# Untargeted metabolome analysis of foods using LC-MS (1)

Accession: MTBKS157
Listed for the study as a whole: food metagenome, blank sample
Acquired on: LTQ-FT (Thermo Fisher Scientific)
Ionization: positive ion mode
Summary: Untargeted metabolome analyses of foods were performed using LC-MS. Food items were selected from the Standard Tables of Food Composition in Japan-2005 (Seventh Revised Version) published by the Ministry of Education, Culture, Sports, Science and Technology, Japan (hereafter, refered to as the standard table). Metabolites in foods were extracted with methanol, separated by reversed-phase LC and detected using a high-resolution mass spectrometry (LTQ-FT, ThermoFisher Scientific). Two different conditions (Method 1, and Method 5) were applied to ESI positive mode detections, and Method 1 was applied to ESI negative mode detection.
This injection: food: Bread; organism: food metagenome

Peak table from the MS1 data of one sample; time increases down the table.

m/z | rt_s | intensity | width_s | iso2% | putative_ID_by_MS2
1364.172 | 2869 | 1.7e5 | 23 | - |
1200.527 | 2869 | 1.5e5 | 15 | - |
1364.363 | 2869 | 1.3e5 | 11 | - |
1428.907 | 2873 | 2.3e5 | 23 | - |
1304.788 | 2873 | 2.2e5 | 15 | - |
1345.273 | 2873 | 1.2e5 | 13 | - |
845.455 | 2875 | 1.6e5 | 11 | - |
1038.241 | 2881 | 1.3e5 | 12 | - |
941.035 | 2883 | 1.8e5 | 16 | - |
789.168 | 2885 | 1.8e5 | 11 | - |
1367.089 | 2885 | 1.4e5 | 21 | - |
690.525 | 2889 | 2.5e5 | 16 | - |
613.803 | 2889 | 2.5e5 | 17 | - |
1466.564 | 2889 | 1.6e5 | 12 | - |
552.424 | 2889 | 1.5e5 | 14 | - |
424.945 | 2889 | 1.3e5 | 15 | - |
394.592 | 2889 | 1.2e5 | 15 | - |
1304.248 | 2890 | 2.5e5 | 19 | - |
1303.847 | 2890 | 2.4e5 | 21 | - |
1408.781 | 2890 | 2.1e5 | 25 | - |
1408.433 | 2890 | 2.0e5 | 19 | - |
1467.034 | 2892 | 3.9e5 | 23 | - |
1408.082 | 2892 | 3.4e5 | 10 | - |
1354.032 | 2892 | 2.6e5 | 25 | - |
1381.049 | 2892 | 2.0e5 | 12 | - |
1305.099 | 2892 | 1.5e5 | 13 | - |
1258.023 | 2892 | 1.5e5 | 10 | - |
1467.439 | 2894 | 3.4e5 | 18 | - |
1466.851 | 2894 | 3.1e5 | 24 | - |
1353.922 | 2894 | 2.9e5 | 18 | - |
964.821 | 2894 | 2.7e5 | 87 | - |
562.070 | 2894 | 2.4e5 | 93 | - |
519.210 | 2894 | 2.3e5 | 82 | - |
962.241 | 2894 | 2.3e5 | 91 | - |
613.831 | 2894 | 2.2e5 | 23 | - |
1353.879 | 2894 | 1.9e5 | 15 | - |
1214.169 | 2894 | 1.7e5 | 18 | - |
1442.942 | 2894 | 1.6e5 | 16 | - |
1354.098 | 2896 | 4.2e5 | 16 | - |
1214.546 | 2896 | 3.9e5 | 16 | - |
1257.925 | 2896 | 3.8e5 | 14 | - |
1408.307 | 2896 | 3.4e5 | 16 | - |
1467.276 | 2896 | 3.3e5 | 21 | - |
1354.449 | 2896 | 3.3e5 | 29 | - |
1257.775 | 2896 | 2.8e5 | 20 | - |
1353.991 | 2896 | 2.8e5 | 27 | - |
750.201 | 2896 | 2.4e5 | 85 | - |
747.086 | 2896 | 2.0e5 | 85 | - |
789.197 | 2896 | 2.0e5 | 27 | - |
1124.107 | 2896 | 2.0e5 | 51 | - |
1257.985 | 2896 | 1.9e5 | 18 | - |
967.414 | 2896 | 1.8e5 | 91 | - |
561.194 | 2896 | 1.8e5 | 76 | - |
748.640 | 2896 | 1.8e5 | 83 | - |
516.972 | 2896 | 1.8e5 | 100 | - |
1127.630 | 2896 | 1.6e5 | 51 | - |
1122.354 | 2896 | 1.6e5 | 51 | - |
1125.866 | 2896 | 1.3e5 | 52 | - |
839.161 | 2896 | 1.2e5 | 64 | - |
1214.339 | 2898 | 4.2e5 | 10 | - |
1304.327 | 2898 | 4.1e5 | 29 | - |
843.093 | 2898 | 3.2e5 | 70 | - |
1303.947 | 2898 | 2.6e5 | 24 | - |
614.737 | 2898 | 2.6e5 | 83 | - |
612.644 | 2898 | 2.5e5 | 72 | - |
517.716 | 2898 | 2.4e5 | 83 | - |
1214.472 | 2898 | 2.0e5 | 26 | - |
1120.607 | 2898 | 2.0e5 | 53 | - |
1466.888 | 2898 | 1.8e5 | 31 | - |
610.565 | 2898 | 1.6e5 | 85 | - |
675.747 | 2898 | 1.5e5 | 52 | - |
1467.643 | 2898 | 1.4e5 | 26 | - |
847.062 | 2898 | 1.3e5 | 78 | - |
1354.172 | 2900 | 3.4e5 | 16 | - |
1466.682 | 2900 | 2.7e5 | 12 | - |
562.950 | 2900 | 2.5e5 | 87 | - |
1447.604 | 2900 | 2.2e5 | 16 | - |
1214.509 | 2900 | 2.1e5 | 21 | - |
1354.524 | 2900 | 2.1e5 | 31 | - |
677.018 | 2900 | 1.9e5 | 87 | - |
560.320 | 2900 | 1.7e5 | 87 | - |
1447.696 | 2900 | 1.7e5 | 14 | - |
1347.846 | 2900 | 1.7e5 | 18 | - |
1466.483 | 2900 | 1.5e5 | 21 | - |
1261.024 | 2900 | 1.5e5 | 17 | - |
1304.509 | 2900 | 1.5e5 | 39 | - |
673.219 | 2900 | 1.4e5 | 82 | - |
846.067 | 2900 | 1.4e5 | 58 | - |
481.132 | 2900 | 1.3e5 | 62 | - |
1214.199 | 2902 | 2.1e5 | 18 | - |
1343.873 | 2902 | 1.8e5 | 25 | - |
1174.196 | 2902 | 1.7e5 | 20 | - |
1391.502 | 2902 | 1.7e5 | 16 | - |
563.832 | 2902 | 1.6e5 | 87 | - |
1214.269 | 2904 | 4.5e5 | 22 | - |
1467.397 | 2904 | 4.0e5 | 12 | - |
1466.610 | 2904 | 2.7e5 | 20 | - |
1343.499 | 2904 | 2.2e5 | 18 | - |
1221.803 | 2904 | 1.9e5 | 18 | - |
1180.778 | 2904 | 1.9e5 | 10 | - |
1408.466 | 2906 | 3.6e5 | 20 | - |
1217.549 | 2906 | 3.1e5 | 20 | - |
1257.242 | 2906 | 2.4e5 | 22 | - |
1353.849 | 2906 | 1.9e5 | 20 | - |
1354.646 | 2906 | 1.8e5 | 20 | - |
959.675 | 2906 | 1.7e5 | 83 | - |
1408.529 | 2908 | 3.1e5 | 29 | - |
1303.125 | 2908 | 1.8e5 | 22 | - |
1257.115 | 2908 | 1.7e5 | 14 | - |
1256.925 | 2908 | 1.6e5 | 12 | - |
1466.438 | 2908 | 1.4e5 | 22 | - |
1257.601 | 2910 | 2.7e5 | 37 | - |
690.554 | 2910 | 2.2e5 | 27 | - |
613.824 | 2910 | 2.1e5 | 14 | - |
1173.656 | 2910 | 2.0e5 | 35 | - |
1391.730 | 2912 | 1.6e5 | 23 | - |
1258.060 | 2914 | 2.3e5 | 25 | - |
1173.894 | 2916 | 2.2e5 | 10 | - |
1257.890 | 2920 | 1.9e5 | 16 | - |
1408.388 | 2920 | 1.8e5 | 25 | - |
1354.335 | 2920 | 1.5e5 | 14 | - |
1408.787 | 2920 | 1.4e5 | 10 | - |
1355.029 | 2920 | 1.3e5 | 18 | - |
1304.145 | 2922 | 2.0e5 | 15 | - |
1257.346 | 2922 | 1.7e5 | 10 | - |
1257.742 | 2922 | 1.7e5 | 17 | - |
1466.707 | 2924 | 1.6e5 | 22 | - |
1354.139 | 2924 | 1.5e5 | 8 | - |
1375.503 | 2926 | 1.4e5 | 17 | - |
1304.063 | 2933 | 1.4e5 | 11 | - |
1498.527 | 2933 | 1.3e5 | 15 | - |
613.840 | 2939 | 1.2e5 | 25 | - |
996.438 | 2965 | 1.9e5 | 18 | - |
996.188 | 2965 | 1.6e5 | 18 | - |
1273.562 | 2990 | 1.8e5 | 16 | - |
955.924 | 2992 | 8.3e5 | 14 | - |
955.674 | 2992 | 7.5e5 | 14 | - |
955.423 | 2992 | 3.5e5 | 13 | - |
941.669 | 3003 | 2.5e5 | 15 | - |
941.418 | 3003 | 2.0e5 | 15 | - |
1333.315 | 3043 | 1.9e5 | 18 | - |
1283.865 | 3043 | 1.6e5 | 37 | - |
1195.529 | 3045 | 1.4e5 | 9 | - |
1283.826 | 3047 | 1.7e5 | 14 | - |
1333.356 | 3047 | 1.7e5 | 21 | - |
1444.558 | 3049 | 1.4e5 | 14 | - |
1333.396 | 3051 | 1.8e5 | 20 | - |
1333.152 | 3053 | 1.4e5 | 20 | - |
1386.650 | 3057 | 1.5e5 | 18 | - |
1195.429 | 3057 | 1.3e5 | 24 | - |
1333.055 | 3057 | 1.3e5 | 30 | - |
1386.738 | 3059 | 1.4e5 | 16 | - |
1333.275 | 3061 | 1.9e5 | 26 | - |
1333.097 | 3065 | 1.2e5 | 31 | - |
393.275 | 3188 | 2.0e5 | 16 | - |
401.337 | 3192 | 1.6e5 | 14 | - |
377.280 | 3249 | 3.0e5 | 32 | - |
541.348 | 3292 | 5.2e5 | 37 | 4 |
395.290 | 3342 | 2.1e6 | 17 | 1 |
1126.112 | 3348 | 1.2e5 | 20 | - |
399.321 | 3362 | 2.1e5 | 16 | - |
379.295 | 3372 | 2.6e5 | 16 | - |
757.584 | 3414 | 5.7e5 | 15 | 8 |
379.295 | 3416 | 9.0e6 | 22 | 1 |
383.326 | 3425 | 5.8e5 | 17 | 2 |
422.311 | 3467 | 2.2e5 | 16 | - |
554.345 | 3546 | 2.5e5 | 17 | 3 |
346.258 | 3558 | 2.4e5 | 20 | - |
679.439 | 3560 | 1.7e5 | 18 | 7 |
311.221 | 3560 | 1.4e5 | 18 | - |
381.310 | 3580 | 8.9e5 | 18 | 2 |
1030.684 | 3708 | 1.5e5 | 33 | - |
353.230 | 3710 | 1.7e5 | 38 | - |
296.230 | 3710 | 1.6e5 | 9 | - |
685.448 | 3712 | 1.8e5 | 24 | 8 |
349.278 | 3712 | 1.8e5 | 12 | - |
295.227 | 3715 | 1.2e6 | 21 | 1 |
507.368 | 3715 | 1.2e6 | 17 | 4 |
700.440 | 3715 | 1.6e5 | 29 | 5 |
525.379 | 3715 | 1.5e5 | 16 | - |
213.148 | 3715 | 1.4e5 | 22 | - |
1045.651 | 3715 | 1.3e5 | 29 | 29 |
684.475 | 3715 | 1.3e5 | 38 | - |
661.486 | 3717 | 8.5e6 | 17 | 5 |
625.467 | 3717 | 1.8e6 | 17 | 6 |
348.274 | 3717 | 1.4e6 | 27 | - |
313.237 | 3717 | 1.1e6 | 21 | 1 |
643.479 | 3717 | 9.9e5 | 17 | 5 |
607.457 | 3717 | 8.3e5 | 19 | 7 |
213.149 | 3717 | 3.5e5 | 19 | - |
678.516 | 3717 | 3.4e5 | 24 | - |
489.358 | 3717 | 3.0e5 | 19 | 5 |
589.447 | 3717 | 1.7e5 | 19 | 6 |
714.401 | 3719 | 3.5e5 | 26 | - |
715.407 | 3721 | 9.3e5 | 29 | - |
699.436 | 3721 | 5.4e5 | 29 | - |
1029.680 | 3724 | 2.4e5 | 33 | - |
683.471 | 3727 | 3.8e5 | 40 | - |
316.284 | 3879 | 4.5e5 | 18 | 1 |
316.284 | 3928 | 3.6e5 | 20 | 1 |
536.334 | 3989 | 2.6e5 | 24 | 3 |
661.488 | 4033 | 3.1e5 | 14 | 5 |
699.435 | 4033 | 1.4e5 | 18 | 7 |
683.470 | 4033 | 1.3e5 | 18 | 7 |
512.335 | 4045 | 1.2e5 | 22 | - |
536.334 | 4051 | 1.6e5 | 22 | - |
318.300 | 4065 | 2.6e6 | 22 | 1 |
300.289 | 4095 | 4.8e5 | 21 | 2 | C18H38NO2+
512.334 | 4101 | 8.1e5 | 23 | 2 |
538.349 | 4124 | 4.8e5 | 22 | 3 |
300.289 | 4148 | 3.3e5 | 20 | 1 |
302.305 | 4312 | 2.1e6 | 23 | 1 |
688.476 | 4322 | 1.4e6 | 17 | 7 |
802.399 | 4322 | 1.8e5 | 23 | 8 |
387.180 | 4329 | 1.7e5 | 21 | 2 |
404.207 | 4331 | 2.4e5 | 23 | - |
790.380 | 4331 | 2.3e5 | 15 | 11 |
694.400 | 4379 | 1.3e5 | 17 | 9 |
253.085 | 4388 | 6.4e6 | 27 | 1 |
505.164 | 4388 | 1.2e6 | 20 | 6 |
253.085 | 4408 | 1.7e6 | 11 | - |
313.237 | 4450 | 1.4e5 | 22 | - |
476.277 | 4455 | 3.1e5 | 18 | 2 |
324.289 | 4470 | 2.4e5 | 20 | 2 |
640.346 | 4495 | 1.5e5 | 32 | - |
951.549 | 4531 | 2.4e5 | 17 | 11 |
476.276 | 4535 | 2.7e6 | 21 | 2 |
696.415 | 4552 | 6.5e5 | 17 | 5 |
679.390 | 4552 | 4.9e5 | 17 | 5 |
661.380 | 4552 | 2.3e5 | 17 | 6 |
355.284 | 4552 | 1.7e5 | 17 | 1 |
640.344 | 4575 | 1.3e6 | 30 | 4 |
679.389 | 4640 | 1.0e6 | 20 | 5 |
696.415 | 4642 | 1.7e6 | 23 | 5 |
355.284 | 4642 | 6.9e5 | 20 | 2 |
517.337 | 4642 | 4.5e5 | 20 | 3 |
661.381 | 4642 | 2.0e5 | 20 | 5 |
1374.807 | 4642 | 1.3e5 | 20 | 31 |
468.309 | 4673 | 1.5e5 | 30 | 2 |
315.253 | 4681 | 7.7e5 | 22 | 1 |
480.309 | 4715 | 2.5e5 | 30 | 2 |
1035.644 | 4723 | 2.4e5 | 22 | 16 |
518.323 | 4724 | 3.4e6 | 29 | 2 |
315.253 | 4728 | 1.6e5 | 22 | - |
478.284 | 4750 | 1.8e5 | 24 | - |
478.292 | 4752 | 5.5e6 | 22 | 1 |
955.579 | 4752 | 6.3e5 | 18 | 11 |
297.242 | 4757 | 1.2e5 | 14 | - |
468.308 | 4790 | 1.3e6 | 30 | 1 |
616.346 | 4792 | 3.6e5 | 30 | 3 |
985.629 | 4805 | 4.8e5 | 23 | 13 |
518.297 | 4817 | 1.7e5 | 17 | - |
1035.587 | 4819 | 2.3e5 | 28 | 17 |
518.313 | 4820 | 5.4e5 | 43 | - |
518.323 | 4822 | 2.0e7 | 38 | 3 |
1035.638 | 4822 | 6.5e6 | 24 | 13 |
995.610 | 4832 | 2.8e6 | 22 | 11 |
1433.880 | 4840 | 2.1e5 | 18 | 14 |
478.292 | 4841 | 2.3e7 | 25 | 2 |
955.577 | 4843 | 1.2e7 | 18 | 10 |
1432.876 | 4844 | 2.9e5 | 18 | - |
1132.681 | 4853 | 6.0e5 | 16 | 15 |
506.324 | 4886 | 1.6e5 | 35 | - |
532.348 | 4897 | 1.8e5 | 20 | 4 |
353.269 | 4899 | 1.3e5 | 22 | 2 |
492.309 | 4919 | 1.3e5 | 24 | - |
277.216 | 4979 | 1.3e5 | 23 | - |
704.577 | 4981 | 4.7e5 | 301 | - |
690.563 | 4981 | 2.3e5 | 305 | - |
494.324 | 5002 | 5.2e5 | 39 | - |
454.292 | 5008 | 1.1e6 | 26 | 1 |
492.308 | 5017 | 1.3e6 | 26 | - |
494.324 | 5079 | 8.1e5 | 44 | 2 |
506.325 | 5101 | 1.3e5 | 29 | 2 |
788.545 | 5106 | 2.0e5 | 255 | - |
534.365 | 5126 | 1.8e5 | 20 | 4 |
454.284 | 5128 | 1.7e5 | 29 | - |
455.296 | 5129 | 1.1e6 | 23 | 1 |
970.625 | 5131 | 7.5e5 | 19 | 11 |
355.285 | 5131 | 2.0e5 | 20 | 2 |
499.328 | 5131 | 1.6e5 | 23 | - |
907.581 | 5132 | 1.0e6 | 23 | 9 |
454.293 | 5134 | 5.8e6 | 27 | - |
973.627 | 5142 | 2.1e6 | 23 | 12 |
520.339 | 5152 | 2.7e7 | 52 | 4 |
1039.673 | 5155 | 1.2e7 | 40 | 16 |
520.328 | 5155 | 6.8e5 | 48 | - |
521.331 | 5172 | 2.7e5 | 48 | - |
1025.661 | 5200 | 2.9e5 | 21 | 14 |
355.284 | 5209 | 9.9e5 | 22 | 2 |
517.338 | 5209 | 4.0e5 | 23 | 3 |
499.327 | 5209 | 2.0e5 | 20 | - |
1050.699 | 5209 | 1.9e5 | 21 | 20 |
534.363 | 5212 | 1.2e6 | 26 | 3 |
506.324 | 5220 | 9.8e5 | 41 | 2 |
1011.643 | 5220 | 3.5e5 | 26 | 14 |
528.307 | 5235 | 1.4e5 | 16 | 4 |
788.546 | 5239 | 2.6e5 | 47 | - |
280.235 | 5239 | 1.5e5 | 10 | - |
703.573 | 5241 | 1.9e6 | 39 | - |
689.559 | 5241 | 9.0e5 | 36 | 6 |
575.468 | 5241 | 1.4e5 | 21 | 8 |
557.455 | 5244 | 6.3e6 | 21 | 4 |
279.232 | 5244 | 1.1e6 | 24 | - |
835.682 | 5244 | 7.7e5 | 17 | 15 |
678.508 | 5244 | 4.2e5 | 27 | 7 |
853.694 | 5244 | 3.4e5 | 17 | 14 |
756.555 | 5244 | 3.2e5 | 28 | 7 |
704.578 | 5246 | 7.1e5 | 34 | - |
482.325 | 5252 | 3.4e5 | 24 | 3 |
542.323 | 5256 | 1.5e5 | 10 | - |
482.326 | 5267 | 2.6e5 | 17 | - |
520.312 | 5270 | 4.1e5 | 10 | - |
1002.668 | 5278 | 1.5e5 | 44 | - |
613.835 | 5281 | 1.2e5 | 14 | - |
1001.664 | 5284 | 3.3e5 | 44 | - |
999.648 | 5290 | 3.8e5 | 30 | - |
480.310 | 5291 | 1.9e5 | 25 | - |
613.841 | 5291 | 1.3e5 | 12 | - |
522.347 | 5293 | 2.2e6 | 78 | - |
1039.760 | 5293 | 1.7e5 | 51 | - |
1041.731 | 5293 | 1.3e5 | 51 | - |
789.204 | 5293 | 1.3e5 | 29 | - |
843.093 | 5294 | 1.9e5 | 61 | - |
613.828 | 5294 | 1.7e5 | 26 | - |
561.194 | 5294 | 1.5e5 | 63 | - |
520.328 | 5296 | 2.1e6 | 70 | - |
747.086 | 5296 | 1.3e5 | 61 | - |
1039.671 | 5298 | 8.7e7 | 52 | 17 |
520.340 | 5298 | 6.8e7 | 78 | - |
1040.569 | 5298 | 6.6e5 | 51 | - |
1043.690 | 5298 | 4.3e5 | 55 | - |
613.848 | 5298 | 2.0e5 | 8 | - |
690.576 | 5298 | 2.0e5 | 7 | - |
562.949 | 5298 | 1.8e5 | 63 | - |
789.228 | 5298 | 1.6e5 | 10 | - |
552.464 | 5298 | 1.4e5 | 7 | - |
1120.607 | 5298 | 1.4e5 | 63 | - |
1038.671 | 5298 | 1.2e5 | 43 | - |
1040.709 | 5300 | 2.5e5 | 55 | - |
1039.745 | 5300 | 1.5e5 | 58 | - |
480.310 | 5300 | 1.5e5 | 15 | - |
967.413 | 5300 | 1.3e5 | 68 | - |
1039.621 | 5301 | 5.4e6 | 50 | 12 |
690.525 | 5303 | 1.2e5 | 7 | - |
1042.686 | 5304 | 3.1e6 | 52 | - |
1039.565 | 5306 | 1.1e6 | 51 | - |
964.820 | 5306 | 1.9e5 | 61 | - |
690.550 | 5306 | 1.9e5 | 26 | - |
962.240 | 5306 | 1.8e5 | 65 | - |
614.737 | 5306 | 1.7e5 | 64 | - |
1039.783 | 5306 | 1.5e5 | 57 | - |
750.200 | 5306 | 1.5e5 | 63 | - |
959.675 | 5306 | 1.5e5 | 63 | - |
612.644 | 5306 | 1.5e5 | 66 | - |
563.831 | 5306 | 1.4e5 | 61 | - |
789.194 | 5306 | 1.3e5 | 10 | - |
690.536 | 5307 | 1.7e5 | 7 | - |
613.814 | 5307 | 1.6e5 | 9 | - |
1039.531 | 5308 | 1.2e5 | 26 | - |
523.349 | 5310 | 1.7e5 | 48 | - |
517.716 | 5310 | 1.7e5 | 61 | - |
207.943 | 5310 | 1.5e5 | 34 | - |
748.640 | 5310 | 1.3e5 | 60 | - |
1041.579 | 5311 | 3.1e5 | 61 | - |
520.304 | 5311 | 1.2e5 | 39 | - |
613.835 | 5313 | 1.6e5 | 10 | - |
789.217 | 5313 | 1.2e5 | 31 | - |
690.575 | 5316 | 1.4e5 | 14 | - |
613.848 | 5316 | 1.4e5 | 11 | - |
613.858 | 5318 | 1.5e5 | 11 | - |
1222.918 | 5321 | 1.2e5 | 129 | - |
523.350 | 5322 | 1.4e5 | 33 | - |
520.313 | 5335 | 5.7e5 | 20 | - |
689.560 | 5420 | 3.0e5 | 278 | - |
295.226 | 5434 | 6.4e5 | 24 | 1 |
756.554 | 5480 | 2.0e5 | 477 | - |
295.227 | 5482 | 1.9e5 | 23 | 1 |
536.380 | 5597 | 1.5e5 | 25 | 3 |
704.577 | 5635 | 4.4e5 | 486 | - |
744.555 | 5635 | 1.2e5 | 497 | - |
788.543 | 5637 | 4.4e5 | 475 | - |
324.289 | 5870 | 9.1e5 | 9 | - |
640.417 | 5872 | 2.6e5 | 21 | 5 |
324.289 | 5882 | 2.2e6 | 23 | 1 |
647.573 | 5884 | 1.4e5 | 21 | 7 |
622.381 | 5953 | 1.3e5 | 22 | 4 |
548.343 | 6000 | 5.1e5 | 22 | 3 |
562.359 | 6002 | 1.4e5 | 22 | 5 |
1026.652 | 6007 | 3.0e5 | 24 | - |
1048.634 | 6007 | 2.7e5 | 26 | 13 |
527.320 | 6018 | 2.1e5 | 12 | - |
487.327 | 6018 | 1.2e5 | 12 | - |
522.364 | 6020 | 3.7e5 | 12 | 3 |
496.339 | 6023 | 5.3e6 | 54 | 2 |
703.574 | 6023 | 1.4e6 | 34 | 6 |
808.626 | 6023 | 5.1e5 | 21 | 9 |
756.556 | 6023 | 1.8e5 | 21 | 5 |
649.560 | 6023 | 1.8e5 | 12 | 6 |
782.572 | 6023 | 1.2e5 | 26 | 9 |
